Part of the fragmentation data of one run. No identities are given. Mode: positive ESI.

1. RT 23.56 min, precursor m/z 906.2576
#m/z	Intensity
221.0840	56
281.0495	27
295.1013	13
355.0693	83
356.0695	32
357.0694	12
429.0894	100
430.0881	37
431.0854	36
906.2547	60

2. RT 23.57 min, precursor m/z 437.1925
#m/z	Intensity
83.0843	35
89.0583	26
408.3866	55
437.1860	100

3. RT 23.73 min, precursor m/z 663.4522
#m/z	Intensity
91.0540	24
383.1382	16
439.1955	14
495.2646	29
496.2656	24
538.3182	15
551.3246	63
607.3867	93
608.3915	71
663.4462	100

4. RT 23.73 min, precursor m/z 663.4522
#m/z	Intensity
57.0683	12
94.0761	9
327.0744	14
439.2029	69
440.2029	12
459.4995	11
495.2638	100
496.2655	29
498.2838	13
552.3284	19

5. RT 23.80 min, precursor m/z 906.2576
#m/z	Intensity
221.0835	28
281.0503	19
295.1017	11
355.0688	76
356.0694	18
357.0666	12
429.0880	100
430.0878	33
431.0855	24
906.2573	56

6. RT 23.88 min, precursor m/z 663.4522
#m/z	Intensity
57.0702	41
237.2209	22
258.2409	23
327.0780	13
439.2023	77
440.2005	17
495.2630	100
496.2671	37
552.3282	25
553.3318	10

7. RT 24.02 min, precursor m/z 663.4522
#m/z	Intensity
57.0688	46
71.0848	13
158.9623	11
282.2759	19
383.1387	20
439.2024	53
440.2034	16
495.2649	100
496.2702	27
552.3305	12

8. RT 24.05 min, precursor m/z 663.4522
#m/z	Intensity
57.0698	21
277.2174	17
327.0763	19
383.1386	27
439.2024	46
440.2015	34
495.2628	100
496.2679	40
551.3282	14
608.3893	20

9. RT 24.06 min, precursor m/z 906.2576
#m/z	Intensity
73.0469	46
147.0651	33
207.0315	44
221.0835	86
281.0497	55
341.0168	82
342.0172	29
355.0693	100
356.0702	36
429.0880	40

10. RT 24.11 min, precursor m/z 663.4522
#m/z	Intensity
57.0700	26
495.2661	37
551.3268	66
552.3317	18
583.5735	12
607.3885	100
608.3895	42
608.4363	14
609.3979	14
663.4504	65

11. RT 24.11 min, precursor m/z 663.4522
#m/z	Intensity
123.1154	48
383.1375	22
439.2021	66
440.2068	29
441.2067	19
495.2632	100
496.2665	47
497.2699	19
551.3277	27
593.4852	14

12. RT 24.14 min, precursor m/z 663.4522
#m/z	Intensity
98.0777	16
327.0745	23
328.0762	14
383.1407	17
439.2019	66
440.2042	26
495.2639	100
496.2664	32
551.3314	15
552.3222	14

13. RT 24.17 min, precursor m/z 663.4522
#m/z	Intensity
221.1299	20
440.2031	15
495.2667	14
496.2754	9
551.3318	32
554.3362	10
585.6147	15
607.3908	100
608.3937	12
663.4594	55

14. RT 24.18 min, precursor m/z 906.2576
#m/z	Intensity
221.0826	31
281.0495	24
295.1030	21
355.0684	63
356.0681	28
357.0657	14
429.0874	100
430.0895	26
431.0845	37
906.2556	48

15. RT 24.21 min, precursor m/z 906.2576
#m/z	Intensity
73.0471	45
147.0650	41
207.0326	26
221.0837	74
222.0838	24
281.0496	53
341.0169	40
355.0692	100
356.0687	25
429.0876	57

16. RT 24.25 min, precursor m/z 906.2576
#m/z	Intensity
73.0469	27
207.0324	52
221.0842	94
266.9991	25
281.0496	55
341.0165	60
355.0687	100
356.0709	51
429.0881	46
430.0883	27

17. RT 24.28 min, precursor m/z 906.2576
#m/z	Intensity
73.0467	45
147.0640	37
207.0317	40
221.0826	78
222.0856	26
266.9993	35
281.0498	60
341.0164	100
355.0690	99
429.0892	46

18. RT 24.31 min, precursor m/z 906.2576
#m/z	Intensity
221.0830	54
281.0496	21
341.0148	22
355.0696	59
356.0670	44
371.1043	26
429.0839	100
430.0904	39
431.0886	38
906.2589	40

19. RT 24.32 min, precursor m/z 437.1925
#m/z	Intensity
69.0689	38
137.1315	80
137.1780	2
149.0956	34
255.2277	22
392.8956	10
437.1892	100

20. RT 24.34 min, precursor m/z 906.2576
#m/z	Intensity
175.1290	17
221.0830	36
281.0483	23
282.0504	27
355.0683	30
356.0678	54
371.0969	22
429.0878	100
430.0871	25
906.2542	37

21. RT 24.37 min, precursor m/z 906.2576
#m/z	Intensity
207.0281	21
221.0818	65
281.0495	79
355.0670	94
356.0714	30
429.0855	100
430.0878	71
503.1053	31
505.1024	38
906.2513	78

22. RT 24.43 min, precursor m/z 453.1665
#m/z	Intensity
240.2266	50
255.2391	18
296.1548	30
307.1443	6
413.8044	45
453.1669	100

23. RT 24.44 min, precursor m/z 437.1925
#m/z	Intensity
57.0696	5
135.1153	23
159.0904	31
196.1699	17
197.1174	7
437.1905	100

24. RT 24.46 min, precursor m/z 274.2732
#m/z	Intensity
57.0699	25
71.0867	5
149.0234	9
171.1392	6
191.0916	17
219.1192	10
274.2726	100

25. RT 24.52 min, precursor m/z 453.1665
#m/z	Intensity
89.0584	15
140.0767	26
253.0841	26
453.1618	100

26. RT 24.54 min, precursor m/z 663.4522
#m/z	Intensity
57.0708	29
354.3692	9
363.3616	25
439.2010	21
495.2639	40
551.3281	90
552.3289	23
607.3815	91
608.3925	43
663.4483	100

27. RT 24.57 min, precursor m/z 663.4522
#m/z	Intensity
57.0703	20
239.1455	6
383.1397	11
384.1440	8
385.3109	8
439.2016	57
440.2061	16
495.2622	100
496.2684	23
551.3307	6

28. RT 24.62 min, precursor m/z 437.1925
#m/z	Intensity
57.0679	28
184.1746	28
185.0396	10
269.1234	28
303.1208	29
437.1905	100

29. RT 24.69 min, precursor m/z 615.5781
#m/z	Intensity
57.0675	2
177.1149	7
204.1229	5
333.3194	4
351.2342	1
459.4192	4
544.4684	6
615.5764	100

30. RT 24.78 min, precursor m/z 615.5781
#m/z	Intensity
55.0555	13
90.0199	14
109.1010	24
113.0952	17
126.1360	13
191.1779	12
207.0298	17
335.1938	27
561.3090	20
615.5764	100

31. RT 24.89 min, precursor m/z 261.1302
#m/z	Intensity
79.0541	41
104.0503	84
124.1112	23
161.1120	19
163.0983	100
170.1175	5
177.1441	72
190.1000	85
220.0836	93

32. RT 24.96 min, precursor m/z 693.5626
#m/z	Intensity
87.0430	2
177.1133	6
359.2525	1
368.3864	4
381.2961	2
639.6753	5
640.3774	3
679.4143	1
693.5619	100

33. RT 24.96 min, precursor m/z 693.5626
#m/z	Intensity
89.0586	3
133.0830	11
437.1932	8
495.2630	5
551.3260	4
693.5614	100

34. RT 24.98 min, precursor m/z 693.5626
#m/z	Intensity
73.0287	2
89.0574	4
261.2060	2
349.1945	2
520.3657	1
621.5070	2
628.3566	2
632.3583	1
662.4843	1
693.5616	100

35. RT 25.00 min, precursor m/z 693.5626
#m/z	Intensity
98.0803	1
196.1544	4
240.1775	1
279.0946	1
421.2339	2
574.3777	2
594.3699	1
597.3104	3
693.5613	100

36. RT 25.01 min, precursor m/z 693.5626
#m/z	Intensity
99.9881	7
126.1028	7
173.1316	3
174.1390	2
179.1408	2
284.2639	4
357.3448	6
647.4899	2
649.9929	3
693.5632	100

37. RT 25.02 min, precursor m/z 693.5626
#m/z	Intensity
97.0992	7
133.0850	3
201.1055	1
309.2816	3
309.3235	5
448.3002	7
580.3397	7
587.5177	3
637.6251	4
693.5629	100

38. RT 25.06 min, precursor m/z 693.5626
#m/z	Intensity
90.0632	22
95.0838	8
133.0855	8
312.2943	11
363.2427	15
383.2258	13
437.1860	8
479.2348	18
602.4355	14
693.5623	100

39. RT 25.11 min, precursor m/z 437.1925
#m/z	Intensity
95.0846	38
133.0604	31
135.1160	53
164.1481	45
207.0971	37
228.1499	39
241.1217	43
260.0909	27
296.2039	28
437.1895	100

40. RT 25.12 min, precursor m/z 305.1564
#m/z	Intensity
82.0656	6
129.0518	2
172.1092	6
206.1303	4
214.2176	7
223.0702	12
248.1333	6
264.2047	9
267.1574	2
305.1556	100

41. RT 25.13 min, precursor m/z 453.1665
#m/z	Intensity
133.0852	46
210.1875	19
212.2355	80
226.1618	24
228.2294	87
370.2587	10
396.1838	35
403.2797	25
413.2333	19
453.1690	100

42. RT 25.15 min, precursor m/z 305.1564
#m/z	Intensity
58.0641	10
59.0619	7
88.0471	12
190.0960	12
246.1144	10
249.1377	9
265.1400	7
288.2705	7
290.1213	6
305.1562	100

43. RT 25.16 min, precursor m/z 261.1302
#m/z	Intensity
74.0589	72
110.0700	74
125.0818	47
126.0820	42
142.0514	54
176.1222	92
187.0968	57
203.1184	61
205.1322	100
261.1276	87

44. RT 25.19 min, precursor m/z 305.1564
#m/z	Intensity
71.0504	85
123.0546	60
130.0627	76
148.0835	100
171.0988	68
187.1113	94
199.0958	55
220.0977	44
246.1302	27
251.1038	34

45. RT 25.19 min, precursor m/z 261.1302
#m/z	Intensity
74.0611	15
79.0556	14
88.0773	29
139.0770	14
150.1084	19
159.0897	17
200.2002	30
203.1413	19
206.0549	20
261.1296	100

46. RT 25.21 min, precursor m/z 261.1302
#m/z	Intensity
56.0495	100
57.0682	49
88.0738	16
108.0830	58
108.1245	2
133.0903	31
145.0879	6
162.0655	33
190.1041	13
212.0987	34

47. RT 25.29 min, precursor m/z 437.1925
#m/z	Intensity
57.0692	64
58.0721	30
71.0477	21
71.0857	35
100.0495	75
210.1242	16
229.0818	16
284.8797	33
292.9751	17
437.1885	100

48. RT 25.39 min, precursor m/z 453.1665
#m/z	Intensity
133.0871	17
212.2379	31
213.2032	17
273.0565	23
287.1703	42
368.2390	33
413.8012	26
418.3500	26
424.2165	48
453.1709	100

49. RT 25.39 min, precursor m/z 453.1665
#m/z	Intensity
89.0572	41
121.0988	52
154.0420	37
172.8625	100
187.1306	41
218.8670	42
229.8032	55
247.8062	76
339.1544	33
340.3216	80

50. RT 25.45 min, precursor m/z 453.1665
#m/z	Intensity
97.0659	36
103.0384	28
288.9209	26
353.1597	24
383.0790	43
393.1946	27
395.1566	26
417.3484	28
436.3358	40
453.1703	100

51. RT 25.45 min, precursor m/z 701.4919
#m/z	Intensity
87.0440	6
89.0606	18
147.1154	6
353.2146	8
355.8705	5
485.3043	4
604.3347	1
611.8312	6
656.4496	4
701.4960	100

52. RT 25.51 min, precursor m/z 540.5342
#m/z	Intensity
88.0759	8
257.2669	10
259.9079	9
280.8550	5
284.2988	5
311.2967	16
360.3336	7
447.2009	5
481.2315	4
540.5412	100

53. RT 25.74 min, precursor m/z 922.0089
#m/z	Intensity
77.0202	17
248.9164	18
321.9275	28
337.0091	17
565.9600	28
677.9749	17
789.9807	18
790.9921	15
791.9856	19
922.0079	100

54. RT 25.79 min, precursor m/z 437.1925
#m/z	Intensity
107.0872	50
171.1069	100
178.1317	43
189.1398	46
206.8761	45
274.8393	37
279.1245	35
291.0475	44
295.1822	28
437.1882	34

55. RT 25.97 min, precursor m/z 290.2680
#m/z	Intensity
57.0689	100
74.0491	73
89.0806	94
140.9240	69
171.0450	58
199.0966	80
230.1408	44
232.8260	43
242.2464	66
246.8539	44

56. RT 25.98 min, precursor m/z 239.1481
#m/z	Intensity
51.0254	51
74.9314	40
82.0664	96
91.0542	79
138.0322	51
139.8868	44
156.0815	100
157.9877	27
183.0921	61
221.0428	38

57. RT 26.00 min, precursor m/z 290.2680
#m/z	Intensity
122.0806	100
168.8796	28
228.2360	25
233.0737	43
242.2465	41
243.2526	38
259.0459	39
275.1163	30
288.0790	29
290.2711	81

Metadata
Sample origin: Tolypocladium inflatum
MS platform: 6545 Q-TOF LC/MS
Preparation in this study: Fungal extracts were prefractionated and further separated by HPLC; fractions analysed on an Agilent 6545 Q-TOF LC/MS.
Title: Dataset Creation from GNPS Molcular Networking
